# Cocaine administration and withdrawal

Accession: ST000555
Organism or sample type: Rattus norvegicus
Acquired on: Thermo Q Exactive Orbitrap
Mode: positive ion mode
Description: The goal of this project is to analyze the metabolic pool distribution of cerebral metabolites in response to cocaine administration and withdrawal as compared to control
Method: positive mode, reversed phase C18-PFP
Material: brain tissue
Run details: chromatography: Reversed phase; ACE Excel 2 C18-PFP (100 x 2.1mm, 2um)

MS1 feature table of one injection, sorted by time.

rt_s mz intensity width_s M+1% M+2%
55 143.2 6.3e4 3 - -
55 337.1 3.8e4 2 20 -
55 249.1 8.8e4 2 18 -
56 212.2 4.4e4 2 - -
56 224.1 3.2e4 11 - -
56 166.1 3.1e4 10 - -
56 514.8 2.9e4 3 19 -
56 186.1 1.2e5 8 - -
56 194.1 3.9e4 3 - -
56 320.1 3.2e4 2 - -
56 231.1 3.0e4 6 - -
56 416.1 2.9e4 3 - -
57 141.2 9.9e4 2 - -
57 257.1 5.5e4 2 - -
57 256.2 4.4e4 2 - -
57 348.2 4.1e4 2 19 13
57 174.2 7.7e4 2 - -
57 764.8 5.4e4 2 34 19
57 209.3 1.0e5 3 - -
57 207.1 6.8e4 2 24 -
57 247.2 2.8e4 2 - -
58 534.0 5.5e4 2 34 -
58 178.0 9.2e4 2 - -
59 360.6 1.2e5 3 10 -
59 285.9 5.2e4 4 - -
59 360.1 4.2e4 4 30 15
59 318.5 3.7e4 2 - -
59 304.9 3.2e4 2 - -
59 487.0 1.2e5 3 20 -
59 319.0 3.5e4 2 - -
59 233.1 2.8e4 3 - -
60 265.1 6.2e4 2 - -
60 157.2 5.6e4 2 - -
60 238.1 4.9e4 2 23 -
60 424.9 4.9e4 2 18 -
60 212.1 3.2e4 2 - -
60 273.8 3.0e4 1 32 -
60 99.2 2.7e4 8 - -
61 946.1 9.0e4 2 35 14
61 103.2 7.0e4 28 - -
61 188.0 3.0e4 8 - -
61 219.2 6.5e4 3 - -
61 180.1 4.4e4 7 - -
61 882.1 4.2e4 4 - -
62 830.9 1.1e5 4 - -
62 926.8 5.1e4 5 - -
62 856.5 5.0e4 3 - -
62 838.5 2.9e4 3 - -
62 148.1 9.5e4 3 - -
62 217.2 9.4e4 3 - -
62 104.2 6.5e4 3 - -
62 837.3 2.9e4 4 - -
63 113.1 1.2e5 2 - -
63 245.1 6.5e4 2 - -
63 810.8 7.5e4 4 - -
64 845.3 1.0e5 4 - -
64 164.1 3.6e4 7 - -
65 168.1 1.2e5 3 - -
65 252.3 1.1e5 2 - -
65 203.2 8.8e4 2 - -
65 167.0 6.6e4 4 - -
65 182.0 5.0e4 7 - -
65 324.2 4.7e4 2 27 16
65 192.2 4.5e4 2 - -
65 246.2 3.5e4 2 - -
65 503.2 3.3e4 3 - -
65 251.2 2.9e4 2 - -
66 230.0 3.1e4 2 - -
66 666.2 2.7e4 2 - -
66 186.1 1.1e5 8 - -
66 996.6 8.6e4 2 67 -
66 371.0 4.5e4 4 - -
66 332.1 4.3e4 2 - -
66 831.8 3.0e4 2 - -
66 160.2 3.0e4 3 - -
66 927.7 2.6e4 3 - -
67 505.6 7.9e4 2 21 -
67 187.0 5.7e4 3 - -
67 216.4 2.7e4 2 - -
67 353.8 2.6e4 1 - -
67 176.1 9.4e4 2 - -
67 925.0 4.7e4 1 72 -
67 981.2 4.1e4 2 - -
67 327.2 3.6e4 2 - -
67 932.9 3.4e4 2 - -
68 656.3 9.5e4 2 28 -
68 327.9 6.6e4 2 - -
68 304.1 6.2e4 3 - -
68 839.9 6.0e4 2 - -
68 136.2 5.5e4 2 - -
68 212.9 4.7e4 2 - -
68 909.6 3.8e4 2 - -
68 320.2 3.5e4 3 - -
68 504.7 1.2e5 3 - -
68 349.9 9.8e4 2 14 -
68 107.2 6.4e4 2 - -
68 487.7 4.9e4 1 - -
68 916.5 3.3e4 4 - -
68 532.7 2.6e4 3 - -
68 394.9 8.1e4 2 16 -
